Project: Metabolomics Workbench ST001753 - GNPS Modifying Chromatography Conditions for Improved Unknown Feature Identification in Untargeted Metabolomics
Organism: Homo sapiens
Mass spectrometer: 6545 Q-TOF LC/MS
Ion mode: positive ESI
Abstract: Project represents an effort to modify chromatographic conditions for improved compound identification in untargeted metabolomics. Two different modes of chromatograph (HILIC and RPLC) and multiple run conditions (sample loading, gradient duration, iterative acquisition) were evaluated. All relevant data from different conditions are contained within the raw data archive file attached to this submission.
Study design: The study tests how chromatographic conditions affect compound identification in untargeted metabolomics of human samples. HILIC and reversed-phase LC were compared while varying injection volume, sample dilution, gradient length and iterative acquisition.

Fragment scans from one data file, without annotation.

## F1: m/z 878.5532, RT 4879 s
<peak_mz>878.551 860.599 820.477 819.476 696.476 695.483 222.124 184.072 104.108 86.097</peak_mz>
<intensity>999 15 33 224 7 119 6 69 13 47</intensity>

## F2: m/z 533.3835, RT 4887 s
<peak_mz>533.381 497.431 303.228 279.230 275.201 255.155 253.140 251.123 81.069</peak_mz>
<intensity>725 24 29 24 29 25 999 24 25</intensity>

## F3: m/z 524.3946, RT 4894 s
<peak_mz>524.393 506.359 184.072 124.999 104.106 86.096</peak_mz>
<intensity>464 76 492 31 999 48</intensity>

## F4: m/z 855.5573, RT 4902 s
<peak_mz>855.554 838.556 797.486 796.478 795.468 673.495 672.486 185.076 184.072 86.096</peak_mz>
<intensity>999 56 37 274 27 21 92 37 256 53</intensity>

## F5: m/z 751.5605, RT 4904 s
<peak_mz>751.559 733.549 692.391 481.336 184.072 104.106 86.096</peak_mz>
<intensity>225 42 23 63 999 24 23</intensity>

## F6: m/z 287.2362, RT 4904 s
<peak_mz>287.233 269.226 171.115 157.101 131.086 117.070 105.070 71.087 57.070 43.055</peak_mz>
<intensity>554 443 275 414 494 583 999 388 548 455</intensity>

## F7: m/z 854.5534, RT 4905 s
<peak_mz>854.550 836.546 822.646 796.477 795.476 794.458 671.486 184.072 86.096 71.074</peak_mz>
<intensity>999 47 10 33 226 9 70 152 37 9</intensity>

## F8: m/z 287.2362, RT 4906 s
<peak_mz>287.234 269.226 185.131 157.102 145.100 131.085 105.070 91.054 85.102 57.069</peak_mz>
<intensity>877 729 416 493 553 578 999 503 470 483</intensity>

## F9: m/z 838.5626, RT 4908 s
<peak_mz>838.564 821.547 820.548 803.543 802.537 779.480 655.493 185.077 184.073 86.096</peak_mz>
<intensity>872 74 404 66 483 183 70 76 999 93</intensity>

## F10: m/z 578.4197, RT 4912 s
<peak_mz>560.423 395.372 258.130 184.095 104.127 86.115</peak_mz>
<intensity>164 21 34 939 999 59</intensity>

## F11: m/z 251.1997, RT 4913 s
<peak_mz>135.138 121.122 109.121 107.106 95.105 93.089 81.089 79.073 69.088 67.072</peak_mz>
<intensity>294 137 220 153 450 170 999 185 114 724</intensity>

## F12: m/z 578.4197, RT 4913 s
<peak_mz>560.422 258.129 184.095 104.127 86.116</peak_mz>
<intensity>148 20 871 999 69</intensity>

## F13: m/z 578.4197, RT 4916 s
<peak_mz>561.422 560.423 258.130 184.095 125.020 104.127 86.116</peak_mz>
<intensity>21 160 22 901 23 999 47</intensity>

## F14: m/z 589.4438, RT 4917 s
<peak_mz>571.451 557.388 553.437 365.267 339.270 337.255 311.237 309.223 277.237 184.095</peak_mz>
<intensity>131 97 72 77 999 313 144 89 81 113</intensity>

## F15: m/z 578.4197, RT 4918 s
<peak_mz>560.485 560.422 280.256 184.095 147.137 105.130 104.127 86.115 81.088 69.087</peak_mz>
<intensity>56 143 31 908 52 26 999 66 30 27</intensity>

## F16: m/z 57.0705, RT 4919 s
<peak_mz>57.069 41.054</peak_mz>
<intensity>239 999</intensity>

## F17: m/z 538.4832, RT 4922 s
<peak_mz>521.434 503.423 485.415 479.425 391.373 340.275 339.273 95.104 85.048 57.087</peak_mz>
<intensity>94 116 65 73 98 89 70 73 999 66</intensity>

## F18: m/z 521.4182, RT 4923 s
<peak_mz>503.425 485.414 467.404 405.392 184.095 111.065 101.080 97.121 95.105 71.105</peak_mz>
<intensity>999 429 440 648 622 365 328 383 304 286</intensity>

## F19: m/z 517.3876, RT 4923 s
<peak_mz>499.391 459.265 321.259 303.249 293.229 265.198 247.188 239.181 237.167 104.127</peak_mz>
<intensity>54 64 84 112 222 62 95 69 999 75</intensity>

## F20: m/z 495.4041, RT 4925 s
<peak_mz>477.398 459.387 441.377 317.254 184.080 104.113 97.107 85.034 83.091 69.076</peak_mz>
<intensity>651 609 999 544 487 431 810 426 761 412</intensity>

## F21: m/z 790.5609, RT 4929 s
<peak_mz>790.557 773.557 772.546 405.201 249.047 233.112 220.121 184.074 104.109 86.098</peak_mz>
<intensity>999 21 225 26 21 20 28 893 20 25</intensity>

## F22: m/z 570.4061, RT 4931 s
<peak_mz>517.355 419.349 401.339 378.344 377.340 184.072 159.028 141.017 113.024 57.070</peak_mz>
<intensity>29 57 39 74 999 72 27 44 30 33</intensity>

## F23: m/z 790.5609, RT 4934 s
<peak_mz>790.557 773.549 772.549 184.074 86.099</peak_mz>
<intensity>999 35 324 927 28</intensity>

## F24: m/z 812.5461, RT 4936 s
<peak_mz>812.540 794.531 776.520 754.470 753.465 630.483 629.474 184.073 86.097</peak_mz>
<intensity>999 22 8 38 272 14 120 126 50</intensity>

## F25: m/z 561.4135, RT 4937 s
<peak_mz>561.411 543.399 289.177 283.185 282.175 281.172 279.159 195.099 184.075 104.107</peak_mz>
<intensity>999 29 17 12 17 185 9 9 12 62</intensity>

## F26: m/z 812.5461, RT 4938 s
<peak_mz>812.541 794.528 776.522 754.472 753.466 630.476 629.474 184.073 86.097 71.073</peak_mz>
<intensity>999 34 10 30 299 12 134 134 57 11</intensity>

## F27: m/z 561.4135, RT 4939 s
<peak_mz>561.411 543.463 543.404 337.235 303.226 289.177 281.171 279.154 121.101 104.106</peak_mz>
<intensity>999 7 20 12 7 10 225 8 6 22</intensity>

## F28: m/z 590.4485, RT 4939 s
<peak_mz>590.445 573.446 555.438 340.250 339.249 337.235 311.213 309.201 279.227 109.102</peak_mz>
<intensity>999 62 26 46 249 48 26 30 32 28</intensity>

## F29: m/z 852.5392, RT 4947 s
<peak_mz>852.536 839.249 834.523 828.648 794.462 793.461 669.470 184.073 86.096</peak_mz>
<intensity>999 5 7 6 33 248 84 109 56</intensity>

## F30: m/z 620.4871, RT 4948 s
<peak_mz>620.490 602.475 279.228 185.076 184.072 100.111</peak_mz>
<intensity>305 31 22 191 999 43</intensity>

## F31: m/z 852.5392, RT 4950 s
<peak_mz>852.535 834.534 816.498 794.465 793.462 669.469 599.332 525.357 184.072 86.097</peak_mz>
<intensity>999 11 10 20 233 93 8 8 128 43</intensity>

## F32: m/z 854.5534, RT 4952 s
<peak_mz>854.550 837.545 836.539 818.525 796.477 795.473 671.482 184.072 86.096 60.081</peak_mz>
<intensity>999 8 69 12 12 138 46 321 46 7</intensity>

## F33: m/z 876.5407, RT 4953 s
<peak_mz>876.540 858.578 844.523 818.469 817.459 772.824 694.471 693.469 184.072 86.096</peak_mz>
<intensity>999 35 14 36 207 15 16 84 137 31</intensity>

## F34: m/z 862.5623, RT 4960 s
<peak_mz>862.555 844.600 826.525 804.482 803.480 802.472 679.486 678.480 184.073 86.097</peak_mz>
<intensity>999 28 14 27 180 19 139 16 134 55</intensity>

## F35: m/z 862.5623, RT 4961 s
<peak_mz>862.554 844.584 804.483 803.478 802.467 680.482 679.485 678.474 184.073 86.096</peak_mz>
<intensity>999 28 25 228 13 10 105 13 130 37</intensity>

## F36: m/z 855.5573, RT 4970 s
<peak_mz>855.553 838.552 837.542 797.490 796.482 795.470 672.489 185.076 184.073 86.096</peak_mz>
<intensity>999 16 31 17 141 19 56 23 267 39</intensity>

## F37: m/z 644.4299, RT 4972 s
<peak_mz>644.428 585.350 461.355 217.064 216.062 198.051 184.074 165.090 62.060 44.050</peak_mz>
<intensity>111 26 20 20 999 266 24 148 295 255</intensity>

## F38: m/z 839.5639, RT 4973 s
<peak_mz>839.558 822.559 821.547 804.551 803.537 780.484 656.487 185.074 184.072 86.097</peak_mz>
<intensity>999 84 295 123 357 178 89 94 705 66</intensity>

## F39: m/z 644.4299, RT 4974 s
<peak_mz>613.445 429.367 216.062 216.032 198.052 184.072 165.090 111.116 62.060 44.050</peak_mz>
<intensity>29 33 999 28 274 37 68 29 378 239</intensity>

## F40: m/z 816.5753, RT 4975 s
<peak_mz>816.570 799.569 798.560 781.554 780.551 185.078 184.072</peak_mz>
<intensity>450 82 585 69 438 25 999</intensity>

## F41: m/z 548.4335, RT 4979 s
<peak_mz>548.433 530.428 429.373 205.120 166.094 165.091 120.064 111.117</peak_mz>
<intensity>184 55 29 28 46 999 25 27</intensity>

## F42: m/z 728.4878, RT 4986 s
<peak_mz>728.485 184.073 86.096</peak_mz>
<intensity>822 999 27</intensity>

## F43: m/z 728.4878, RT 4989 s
<peak_mz>728.485 184.072</peak_mz>
<intensity>632 999</intensity>

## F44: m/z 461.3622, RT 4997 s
<peak_mz>461.358 443.348 401.340 383.330 187.111 173.095 137.060 109.101 95.086 81.070</peak_mz>
<intensity>999 165 269 268 236 132 162 165 233 214</intensity>

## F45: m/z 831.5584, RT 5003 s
<peak_mz>831.557 813.551 781.500 651.407 533.369 479.329 186.072 185.075 184.073 98.984</peak_mz>
<intensity>999 45 15 16 18 20 21 111 654 24</intensity>

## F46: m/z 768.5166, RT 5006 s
<peak_mz>768.512 710.439 709.440 627.523 585.448 546.465 237.135 184.073 146.979 86.097</peak_mz>
<intensity>999 80 281 20 155 16 12 93 18 58</intensity>

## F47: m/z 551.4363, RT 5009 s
<peak_mz>533.450 515.442 430.369 429.365 428.361 166.093 165.090 125.060 83.085 71.086</peak_mz>
<intensity>47 34 82 33 36 412 999 40 29 36</intensity>

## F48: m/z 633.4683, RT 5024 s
<peak_mz>633.465 615.455 597.455 355.210 353.205 335.217 217.096 188.069 184.072 165.090</peak_mz>
<intensity>999 17 14 15 21 25 21 14 207 160</intensity>

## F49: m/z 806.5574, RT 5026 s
<peak_mz>806.552 789.553 788.548 626.498 482.453 465.445 464.444 446.433 264.266 184.072</peak_mz>
<intensity>929 46 429 41 52 105 999 139 244 762</intensity>

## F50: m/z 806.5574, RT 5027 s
<peak_mz>806.553 789.550 788.549 676.454 482.457 465.450 464.444 446.434 264.266 184.072</peak_mz>
<intensity>999 75 378 38 58 106 921 102 216 917</intensity>

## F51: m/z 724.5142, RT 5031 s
<peak_mz>693.487 692.485 185.075 184.072</peak_mz>
<intensity>151 999 23 918</intensity>

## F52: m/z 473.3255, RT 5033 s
<peak_mz>418.255 417.253 362.197 361.192 305.129 249.064 57.070</peak_mz>
<intensity>29 437 55 999 153 59 63</intensity>

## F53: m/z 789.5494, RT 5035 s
<peak_mz>789.545 772.539 771.534 185.076 184.073</peak_mz>
<intensity>999 20 27 105 979</intensity>

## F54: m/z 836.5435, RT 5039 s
<peak_mz>836.538 819.516 818.539 778.473 777.466 654.475 653.471 184.072 147.042 86.096</peak_mz>
<intensity>999 6 22 43 257 9 131 79 6 68</intensity>

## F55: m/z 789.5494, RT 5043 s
<peak_mz>789.546 771.536 185.076 184.072 124.999 86.096</peak_mz>
<intensity>999 22 101 719 19 19</intensity>

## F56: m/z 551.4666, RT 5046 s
<peak_mz>551.460 533.452 515.445 497.431 143.070 125.059 97.102 95.086 83.085 69.070</peak_mz>
<intensity>872 719 814 517 666 909 449 360 454 999</intensity>

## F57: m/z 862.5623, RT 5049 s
<peak_mz>862.560 844.596 804.486 803.482 785.475 679.489 664.452 184.072 104.105 86.096</peak_mz>
<intensity>999 37 32 243 12 85 12 269 13 36</intensity>

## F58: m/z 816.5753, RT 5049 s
<peak_mz>816.570 798.559 780.554 757.442 716.484 676.455 633.444 185.076 184.072 86.096</peak_mz>
<intensity>999 101 35 108 32 39 65 21 888 28</intensity>

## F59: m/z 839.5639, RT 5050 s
<peak_mz>839.560 822.560 821.549 804.555 803.539 780.485 656.492 631.410 185.076 184.072</peak_mz>
<intensity>999 150 142 64 115 147 70 76 85 571</intensity>

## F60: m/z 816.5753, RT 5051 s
<peak_mz>816.573 798.561 780.552 757.444 716.482 676.448 633.447 185.075 184.072 86.096</peak_mz>
<intensity>999 102 29 62 57 24 29 23 900 34</intensity>

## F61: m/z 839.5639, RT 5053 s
<peak_mz>839.559 822.562 821.550 804.547 803.534 780.484 656.496 185.074 184.072 86.097</peak_mz>
<intensity>999 155 233 75 147 166 66 110 687 55</intensity>

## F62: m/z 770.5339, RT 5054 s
<peak_mz>770.531 753.519 752.518 184.073</peak_mz>
<intensity>159 109 660 999</intensity>

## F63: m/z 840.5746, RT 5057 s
<peak_mz>840.568 823.561 822.562 804.543 781.483 780.481 657.503 186.078 185.075 184.072</peak_mz>
<intensity>971 47 315 113 71 28 34 51 42 999</intensity>

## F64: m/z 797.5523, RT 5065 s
<peak_mz>797.550 780.548 779.540 764.521 738.470 709.418 185.075 184.072 86.097</peak_mz>
<intensity>201 133 657 29 40 36 81 999 25</intensity>

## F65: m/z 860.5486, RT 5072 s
<peak_mz>860.541 842.585 802.469 801.467 772.454 677.474 442.300 441.294 184.073 86.096</peak_mz>
<intensity>999 40 52 292 19 130 19 22 137 72</intensity>

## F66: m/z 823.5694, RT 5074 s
<peak_mz>823.562 806.560 805.556 185.076 184.072</peak_mz>
<intensity>74 101 999 122 817</intensity>

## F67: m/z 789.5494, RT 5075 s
<peak_mz>789.545 185.076 184.072 86.098</peak_mz>
<intensity>999 131 719 17</intensity>

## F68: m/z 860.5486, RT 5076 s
<peak_mz>860.539 842.584 802.468 801.464 678.480 677.472 442.299 441.294 184.072 86.097</peak_mz>
<intensity>999 59 51 298 15 167 26 21 143 41</intensity>

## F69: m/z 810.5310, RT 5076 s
<peak_mz>810.523 792.563 792.516 752.452 751.452 628.461 627.457 449.318 184.072 86.097</peak_mz>
<intensity>999 14 15 58 368 17 213 15 73 58</intensity>

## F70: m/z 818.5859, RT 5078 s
<peak_mz>818.581 800.575 782.567 760.450 759.455 635.460 185.073 184.072 104.106 86.096</peak_mz>
<intensity>999 249 36 59 292 185 67 815 113 152</intensity>

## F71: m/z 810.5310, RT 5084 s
<peak_mz>810.524 792.532 764.486 752.451 751.449 628.459 627.458 184.072 86.096 71.074</peak_mz>
<intensity>999 8 9 63 390 15 165 54 74 9</intensity>

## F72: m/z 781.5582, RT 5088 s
<peak_mz>781.555 763.534 742.422 723.444 185.074 184.072 166.065 118.120</peak_mz>
<intensity>754 29 21 23 83 999 24 22</intensity>

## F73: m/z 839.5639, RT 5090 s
<peak_mz>839.559 822.556 821.552 781.492 780.485 779.477 656.490 185.076 184.072 86.097</peak_mz>
<intensity>999 49 30 21 195 24 65 35 319 27</intensity>

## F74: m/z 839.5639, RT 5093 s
<peak_mz>839.559 822.557 821.551 780.485 779.482 701.456 656.495 185.076 184.072 86.096</peak_mz>
<intensity>999 22 23 187 18 22 43 31 508 59</intensity>

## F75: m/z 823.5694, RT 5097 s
<peak_mz>823.560 806.562 805.556 185.076 184.073</peak_mz>
<intensity>196 141 963 135 999</intensity>

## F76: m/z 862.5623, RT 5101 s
<peak_mz>862.556 844.594 844.545 804.484 803.479 680.496 679.487 185.076 184.072 86.096</peak_mz>
<intensity>999 13 9 49 295 12 130 13 98 33</intensity>

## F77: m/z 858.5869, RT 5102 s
<peak_mz>858.584 841.577 840.572 799.449 702.472 675.456 441.297 185.075 184.072 86.096</peak_mz>
<intensity>999 20 77 47 25 28 42 38 825 33</intensity>

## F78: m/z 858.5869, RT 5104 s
<peak_mz>858.582 840.569 822.562 799.455 675.464 659.084 441.296 184.073 125.000 86.098</peak_mz>
<intensity>999 100 26 48 18 23 55 832 20 27</intensity>

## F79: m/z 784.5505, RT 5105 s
<peak_mz>784.543 767.534 766.537 185.077 184.073</peak_mz>
<intensity>218 139 646 40 999</intensity>

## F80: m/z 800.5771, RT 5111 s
<peak_mz>800.575 783.571 782.562 632.425 630.450 186.076 185.075 184.072 104.106 86.097</peak_mz>
<intensity>409 50 559 22 22 61 123 999 36 23</intensity>

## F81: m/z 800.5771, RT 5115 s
<peak_mz>800.571 783.572 782.564 186.076 185.074 184.072 104.107 86.098</peak_mz>
<intensity>387 50 577 50 83 999 28 25</intensity>

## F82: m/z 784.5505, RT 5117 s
<peak_mz>784.548 767.540 766.537 184.073</peak_mz>
<intensity>94 117 597 999</intensity>

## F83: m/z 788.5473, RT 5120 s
<peak_mz>788.543 770.543 184.072 86.096</peak_mz>
<intensity>957 63 999 24</intensity>

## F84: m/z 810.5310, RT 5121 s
<peak_mz>810.526 793.550 792.551 752.454 751.449 627.459 185.075 184.073 86.096 60.081</peak_mz>
<intensity>885 125 600 73 398 137 24 999 73 20</intensity>

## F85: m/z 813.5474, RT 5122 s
<peak_mz>813.543 796.542 795.541 754.468 736.459 725.454 666.381 630.475 184.072 86.097</peak_mz>
<intensity>999 68 74 210 81 476 82 83 389 113</intensity>

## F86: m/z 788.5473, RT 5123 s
<peak_mz>788.542 770.553 770.520 757.551 756.554 695.501 647.498 465.742 185.076 184.073</peak_mz>
<intensity>472 62 55 82 412 66 47 53 53 999</intensity>

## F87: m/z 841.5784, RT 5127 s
<peak_mz>841.577 838.456 824.572 823.560 806.554 806.491 782.484 185.072 184.073 165.129</peak_mz>
<intensity>919 52 160 176 51 46 58 90 999 122</intensity>

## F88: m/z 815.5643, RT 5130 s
<peak_mz>815.561 797.552 635.412 595.383 185.075 184.072 104.106</peak_mz>
<intensity>999 70 23 38 91 910 49</intensity>

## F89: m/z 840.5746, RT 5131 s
<peak_mz>840.569 822.569 804.561 781.489 700.449 185.076 184.073 124.998 104.106</peak_mz>
<intensity>999 70 16 60 46 18 820 17 23</intensity>

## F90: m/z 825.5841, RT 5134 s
<peak_mz>825.575 808.573 807.570 186.077 185.076 184.073 86.096</peak_mz>
<intensity>159 115 999 25 147 922 24</intensity>

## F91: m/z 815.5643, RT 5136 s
<peak_mz>815.561 798.559 797.548 779.533 635.412 185.076 184.072 124.999 86.096</peak_mz>
<intensity>984 22 75 25 43 114 999 31 57</intensity>

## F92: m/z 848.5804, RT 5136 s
<peak_mz>848.572 831.570 830.567 789.496 665.504 185.076 184.072 125.001 86.096</peak_mz>
<intensity>312 123 790 53 27 33 999 23 39</intensity>

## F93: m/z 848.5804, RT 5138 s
<peak_mz>848.569 831.569 830.568 789.492 665.506 185.075 184.072 98.984 86.096</peak_mz>
<intensity>433 129 946 70 47 34 999 21 31</intensity>

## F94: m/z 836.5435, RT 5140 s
<peak_mz>836.541 818.543 804.556 778.472 777.466 748.455 654.481 653.474 184.073 86.097</peak_mz>
<intensity>999 30 9 38 271 14 11 103 112 44</intensity>

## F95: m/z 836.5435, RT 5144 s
<peak_mz>836.536 818.579 777.458 748.448 653.473 494.482 493.478 374.337 184.072 86.096</peak_mz>
<intensity>999 149 289 162 139 152 131 107 256 92</intensity>

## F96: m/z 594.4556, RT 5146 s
<peak_mz>594.449 576.434 559.469 405.372 279.231 184.072 137.132 104.107 97.102 81.070</peak_mz>
<intensity>999 136 165 41 98 758 36 990 48 44</intensity>

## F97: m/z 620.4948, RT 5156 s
<peak_mz>620.492 340.252 339.251 184.073 123.115 109.098 104.107 96.089 46.067 44.050</peak_mz>
<intensity>999 194 117 58 58 42 57 44 45 38</intensity>

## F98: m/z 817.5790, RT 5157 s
<peak_mz>817.577 799.569 783.568 759.451 635.454 185.077 184.072 104.106 86.096</peak_mz>
<intensity>999 44 25 37 20 118 827 20 75</intensity>

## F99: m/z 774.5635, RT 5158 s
<peak_mz>774.556 757.556 756.553 186.076 185.076 184.072 86.097</peak_mz>
<intensity>914 76 368 76 185 999 28</intensity>

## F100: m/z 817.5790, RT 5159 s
<peak_mz>817.577 800.572 799.569 783.567 781.560 759.454 635.462 185.076 184.072 86.098</peak_mz>
<intensity>860 21 91 64 34 349 112 144 999 59</intensity>

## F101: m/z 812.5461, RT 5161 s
<peak_mz>812.543 794.567 780.550 753.461 185.074 184.072 104.107 86.097</peak_mz>
<intensity>919 199 21 23 35 999 23 26</intensity>

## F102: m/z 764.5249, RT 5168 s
<peak_mz>764.529 624.507 623.499 622.490 339.288 313.271 184.072 173.127 165.124 135.118</peak_mz>
<intensity>102 76 999 66 115 77 119 61 67 90</intensity>

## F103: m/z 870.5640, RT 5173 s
<peak_mz>870.564 852.571 837.028 812.492 811.485 688.509 687.496 184.071 146.980 86.097</peak_mz>
<intensity>999 14 11 30 223 11 109 68 8 20</intensity>

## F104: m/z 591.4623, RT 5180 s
<peak_mz>591.457 184.073 104.107 86.096</peak_mz>
<intensity>101 57 999 26</intensity>

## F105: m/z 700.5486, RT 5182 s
<peak_mz>700.543 185.076 184.073 86.096</peak_mz>
<intensity>105 165 999 25</intensity>

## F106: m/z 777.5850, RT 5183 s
<peak_mz>777.581 760.486 759.565 721.947 517.461 383.252 267.188 186.074 185.075 184.072</peak_mz>
<intensity>666 43 87 36 25 44 35 49 115 999</intensity>

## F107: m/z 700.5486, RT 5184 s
<peak_mz>700.545 185.075 184.073</peak_mz>
<intensity>116 169 999</intensity>

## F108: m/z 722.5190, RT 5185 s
<peak_mz>722.528 663.455 581.489 539.463 364.262 360.262 359.257 201.163 184.072 44.051</peak_mz>
<intensity>999 284 213 201 453 154 978 208 256 251</intensity>

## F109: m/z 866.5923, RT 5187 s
<peak_mz>866.584 848.578 807.500 728.492 683.511 518.283 185.076 184.073 86.096 57.070</peak_mz>
<intensity>999 43 88 49 24 21 29 609 94 24</intensity>

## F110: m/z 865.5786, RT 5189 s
<peak_mz>865.573 847.576 807.507 806.499 805.488 682.505 681.500 184.073 104.106 98.983</peak_mz>
<intensity>999 46 49 292 49 115 49 435 58 51</intensity>

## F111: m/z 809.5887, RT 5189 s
<peak_mz>792.579 792.547 791.643 791.575 478.327 186.075 185.074 184.072 108.090 57.069</peak_mz>
<intensity>107 174 49 342 78 54 68 999 47 47</intensity>

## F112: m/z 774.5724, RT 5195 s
<peak_mz>774.563 757.546 756.554 185.074 184.073 104.108 86.096</peak_mz>
<intensity>596 21 175 43 999 25 42</intensity>

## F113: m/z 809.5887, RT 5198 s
<peak_mz>809.581 792.569 791.573 751.470 750.478 749.475 185.076 184.072 86.096 60.083</peak_mz>
<intensity>527 105 428 35 63 23 157 999 47 21</intensity>

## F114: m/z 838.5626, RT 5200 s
<peak_mz>838.557 821.561 820.570 780.483 779.482 778.532 655.489 185.075 184.072 86.096</peak_mz>
<intensity>999 37 298 43 385 66 140 30 448 129</intensity>

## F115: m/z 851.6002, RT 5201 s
<peak_mz>851.593 834.592 833.586 792.515 185.076 184.072 86.096</peak_mz>
<intensity>197 136 999 23 130 778 41</intensity>

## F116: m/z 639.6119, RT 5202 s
<peak_mz>639.611 581.388 321.202 312.295 311.292 309.204 284.264 283.262 86.097 46.067</peak_mz>
<intensity>999 23 17 226 168 23 88 141 16 27</intensity>

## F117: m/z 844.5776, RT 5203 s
<peak_mz>808.571 785.474 744.513 661.479 264.268 185.073 184.072 104.106 86.096 60.081</peak_mz>
<intensity>47 431 59 120 79 94 999 49 81 42</intensity>

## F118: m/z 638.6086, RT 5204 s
<peak_mz>638.606 583.229 514.457 357.233 312.298 311.293 283.260 146.980 73.028 57.071</peak_mz>
<intensity>999 35 99 70 45 334 142 74 37 53</intensity>
